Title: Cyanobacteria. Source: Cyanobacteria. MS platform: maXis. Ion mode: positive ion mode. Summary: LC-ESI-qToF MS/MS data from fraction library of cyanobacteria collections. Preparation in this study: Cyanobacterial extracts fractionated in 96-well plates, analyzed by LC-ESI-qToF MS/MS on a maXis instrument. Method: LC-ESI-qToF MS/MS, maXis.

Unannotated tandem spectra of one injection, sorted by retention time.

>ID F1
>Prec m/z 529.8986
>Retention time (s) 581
ProductMz	Abundance
176.0316	40
189.0610	61
226.9626	69
305.2352	42
316.1856	57
331.1924	41
350.1163	44
358.2690	43
521.3779	43
521.8548	42
526.8215	45
527.3306	70
527.3898	100
528.3476	69

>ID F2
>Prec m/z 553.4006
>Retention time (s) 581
ProductMz	Abundance
103.0444	79
158.9599	89
172.1328	79
216.9253	77
285.0646	74
293.7339	100
302.2146	79
375.2375	82
431.3166	84
453.2945	79
543.3550	96
544.3574	84
551.3440	82
551.3854	77

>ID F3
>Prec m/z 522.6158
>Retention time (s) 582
ProductMz	Abundance
90.9731	87
96.0860	85
153.1262	78
195.0255	85
210.1127	85
252.8779	76
257.2253	100
317.9146	80
323.2303	89
331.1924	89
388.8501	96
447.3447	85
454.1719	91
464.5269	94

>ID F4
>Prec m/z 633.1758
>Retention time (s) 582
ProductMz	Abundance
158.9599	45
362.9297	40
407.2265	24
422.2453	32
459.2191	25
472.2226	31
502.2225	25
545.2547	44
546.2672	26
559.2687	100
560.2738	37
573.2501	31
587.2656	39
619.2888	65

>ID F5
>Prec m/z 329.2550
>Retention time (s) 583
ProductMz	Abundance
110.1062	26
185.1461	25
191.1078	29
193.1987	30
263.1213	24
267.2630	30
268.2676	48
285.2810	56
286.2809	100
286.8820	26
287.2821	62
304.3287	29
317.6559	26
327.3491	41

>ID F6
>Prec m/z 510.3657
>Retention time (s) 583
ProductMz	Abundance
166.0908	8
196.0636	6
221.1108	19
237.1290	8
270.3166	6
325.2659	6
397.2433	6
413.2763	7
416.2104	6
467.3752	6
499.3628	12
507.3707	6
508.3666	6
508.5822	100

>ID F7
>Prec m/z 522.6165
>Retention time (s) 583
ProductMz	Abundance
166.0908	74
177.9855	86
214.0657	71
335.2064	71
368.1978	73
379.7420	71
385.1746	71
429.2573	90
455.3436	81
503.3705	73
519.3631	97
519.4005	92
519.9205	71
520.3719	100

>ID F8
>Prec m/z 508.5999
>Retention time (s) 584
ProductMz	Abundance
135.0555	26
139.0412	26
179.1050	28
188.0993	32
203.1452	29
221.1115	100
256.2958	29
320.6920	35
420.2962	27
449.8065	28
461.3658	42
465.3318	27
499.8529	33
506.3785	34

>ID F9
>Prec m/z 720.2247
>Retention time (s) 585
ProductMz	Abundance
562.1293	60
587.1074	65
587.3160	69
588.1353	68
589.1136	64
646.1462	99
648.1724	71
661.1880	67
662.1792	89
688.1736	84
689.1761	89
690.1935	59
717.4509	100
718.4856	58

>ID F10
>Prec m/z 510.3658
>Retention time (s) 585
ProductMz	Abundance
155.1035	7
218.9261	9
221.1132	12
223.1091	7
270.3200	10
276.1534	9
325.1767	7
342.1833	11
413.2565	14
497.8853	8
499.3416	9
499.8549	10
507.3658	11
508.5814	100

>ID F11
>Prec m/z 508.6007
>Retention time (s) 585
ProductMz	Abundance
166.0898	60
221.1196	50
232.1272	59
256.3168	68
333.2420	100
337.2462	51
342.1895	81
353.2101	54
358.1865	58
361.2360	54
367.4080	66
466.3563	61
467.3163	69
505.3486	99

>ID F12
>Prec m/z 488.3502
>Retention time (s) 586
ProductMz	Abundance
218.1931	61
226.9520	100
228.0970	66
254.1514	59
347.3327	59
349.2006	78
351.7077	71
360.2602	61
388.8420	66
398.2092	62
423.3158	63
455.9078	67
477.3300	67
485.3434	88
